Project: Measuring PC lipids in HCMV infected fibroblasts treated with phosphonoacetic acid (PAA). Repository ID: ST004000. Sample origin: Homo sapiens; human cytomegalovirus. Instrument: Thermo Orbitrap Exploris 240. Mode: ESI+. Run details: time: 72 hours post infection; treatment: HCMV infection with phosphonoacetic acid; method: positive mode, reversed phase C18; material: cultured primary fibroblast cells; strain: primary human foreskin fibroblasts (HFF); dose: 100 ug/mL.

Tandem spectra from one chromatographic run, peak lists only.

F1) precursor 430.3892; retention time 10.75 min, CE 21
(58.0504 4) (60.0808 10) (64.9774 11) (87.1033 4) (98.9842 8)
(158.9640 100) (182.7813 4) (223.9840 5) (229.9434 4) (235.9218 4)
(360.0303 6) (430.3882 11)

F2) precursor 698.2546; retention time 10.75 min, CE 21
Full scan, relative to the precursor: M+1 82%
(102.1276 38) (108.9114 21) (221.0843 45) (222.0624 26) (225.0424 32)
(239.0950 36) (275.9475 18) (295.1027 42) (324.7513 20) (369.1224 30)
(389.7499 23) (508.3569 20) (698.2562 100)

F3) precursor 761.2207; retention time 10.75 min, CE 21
(80.9479 6) (100.9788 3) (140.8179 3) (158.9643 8) (184.0733 100)
(185.0770 4) (266.2468 3) (291.1804 3) (429.7594 3) (440.3606 3)
(445.4135 4) (486.1764 3) (572.3171 4) (761.2186 39)

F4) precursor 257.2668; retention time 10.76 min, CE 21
(52.9592 1) (56.0417 1) (72.9585 1) (86.9625 1) (114.1291 1)
(195.0130 2) (196.0055 1) (203.0850 4) (224.7450 1) (257.2670 100)

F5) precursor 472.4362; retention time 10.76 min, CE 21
(70.9155 58) (81.0255 57) (102.1277 100) (244.8932 59) (381.3768 55)
(407.9712 61)

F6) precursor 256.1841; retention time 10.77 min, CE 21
(88.0757 1) (125.1074 1) (194.0093 5) (256.1841 100)

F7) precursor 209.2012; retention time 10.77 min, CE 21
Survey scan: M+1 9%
(149.0233 5) (167.0338 1) (209.2011 100)

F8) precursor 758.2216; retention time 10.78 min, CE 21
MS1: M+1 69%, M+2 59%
(149.0452 9) (167.0559 3) (184.0732 12) (203.0851 12) (221.0847 7)
(225.0432 3) (231.2508 3) (239.0957 5) (281.0518 12) (299.0618 28)
(314.9378 3) (341.0190 7) (344.9758 3) (355.0703 12) (358.2655 3)
(359.0291 12) (415.0370 9) (429.0868 14) (503.1059 8) (563.0851 3)
(589.4991 3) (758.2215 100)

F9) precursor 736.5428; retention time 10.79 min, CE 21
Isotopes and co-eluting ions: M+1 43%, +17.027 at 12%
(118.0495 2) (243.0368 3) (495.2679 5) (551.3273 10) (585.1412 3)
(607.3934 15) (663.4531 13) (718.7405 4) (732.0267 3) (736.5422 100)

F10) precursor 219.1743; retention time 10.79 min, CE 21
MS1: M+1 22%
(71.9759 2) (111.9812 2) (219.1743 100)

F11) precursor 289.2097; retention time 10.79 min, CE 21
(74.9397 11) (88.1120 100) (157.1514 12) (158.9647 11) (168.0976 12)
(169.1637 12) (203.0850 66) (285.8698 11)

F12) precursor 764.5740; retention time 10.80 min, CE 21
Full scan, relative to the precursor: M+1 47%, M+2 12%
(93.9590 16) (102.1277 100) (103.1313 39) (139.1192 13) (371.2209 12)
(391.4687 12) (405.8455 16) (417.0086 14) (606.6354 22)

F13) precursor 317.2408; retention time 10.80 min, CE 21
(102.1277 100) (142.0773 8) (202.1839 9) (224.1582 9) (264.9518 10)

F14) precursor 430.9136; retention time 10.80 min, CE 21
(60.0808 7) (64.9773 15) (98.9842 5) (158.9640 100) (183.9649 3)
(202.0900 6) (392.3635 3) (430.9161 14)

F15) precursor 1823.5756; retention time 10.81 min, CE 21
(161.5508 78) (165.3907 76) (167.8098 81) (188.8760 81) (269.3974 92)
(273.5877 70) (294.0169 70) (298.7995 73) (347.4341 88) (1545.2576 100)

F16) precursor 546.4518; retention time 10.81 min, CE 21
(75.0949 44) (108.9024 45) (156.1387 100) (158.9624 53) (173.0048 50)
(240.0176 51) (366.1080 49)

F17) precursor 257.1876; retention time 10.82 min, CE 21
(67.9414 1) (152.8365 1) (195.0124 4) (216.9918 1) (257.1875 100)

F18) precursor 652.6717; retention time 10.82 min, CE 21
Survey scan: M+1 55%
(71.9283 7) (78.0181 8) (88.1120 100) (180.9171 6) (240.0689 6)
(478.8463 7) (651.0970 6) (652.6713 24)

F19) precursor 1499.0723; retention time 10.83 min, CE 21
(268.1152 54) (290.7923 48) (390.1968 47) (601.5200 56) (603.5292 87)
(628.5396 62) (897.4583 82) (1179.6713 50) (1483.0421 100) (1489.7759 65)

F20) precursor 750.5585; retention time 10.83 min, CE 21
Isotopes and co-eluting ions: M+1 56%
(88.1120 100) (750.5577 60)

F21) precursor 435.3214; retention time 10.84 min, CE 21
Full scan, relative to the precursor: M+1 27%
(50.0146 23) (76.0049 23) (103.8517 27) (199.9345 21) (226.8021 25)
(435.3238 100)

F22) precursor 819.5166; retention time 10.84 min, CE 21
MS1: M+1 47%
(156.1749 41) (160.9283 23) (203.0851 100) (299.2773 20) (429.2379 39)
(482.9490 21) (625.1069 25)

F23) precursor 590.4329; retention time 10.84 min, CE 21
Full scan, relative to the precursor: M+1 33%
(62.9545 19) (84.9162 19) (102.1277 100) (202.0898 34) (222.1375 22)
(243.8025 23) (410.9882 17) (526.0489 24) (590.4270 26)

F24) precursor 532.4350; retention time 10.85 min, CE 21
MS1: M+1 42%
(122.9176 35) (126.9659 37) (142.1228 100) (429.6854 50) (518.4526 39)

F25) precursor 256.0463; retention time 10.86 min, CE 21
(125.1072 9) (194.0093 62) (256.0461 100)

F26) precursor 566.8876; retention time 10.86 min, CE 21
(66.9851 32) (119.8792 28) (142.8140 30) (158.9640 68) (171.0876 37)
(211.2435 35) (232.0383 27) (255.8390 29) (281.2944 47) (282.2793 52)
(282.2981 55) (283.2824 100) (299.3062 68) (300.3100 61) (309.3285 37)
(310.3298 48) (311.3137 89) (327.3359 58) (328.3408 45) (430.9138 86)
(451.7675 30)

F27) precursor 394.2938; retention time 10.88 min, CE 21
(60.0030 42) (69.8965 39) (74.0533 38) (118.8358 39) (150.0270 47)
(151.0288 46) (209.1175 70) (359.0119 44) (359.8179 40) (394.2988 100)

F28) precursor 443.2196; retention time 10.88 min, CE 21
(68.0103 32) (100.1358 30) (244.1888 35) (289.8949 33) (304.2914 30)
(356.3708 34) (443.2189 100)

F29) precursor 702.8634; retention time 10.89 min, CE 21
(81.8677 42) (114.0413 44) (119.8978 48) (128.9600 38) (158.9641 100)
(171.1636 47) (184.0737 75) (398.8774 50) (490.2095 41) (598.2406 47)
(662.6956 51) (682.9623 43)

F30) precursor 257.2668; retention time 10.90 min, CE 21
(131.0019 1) (194.0091 1) (195.0121 2) (229.2501 1) (236.1696 1)
(257.2667 100)
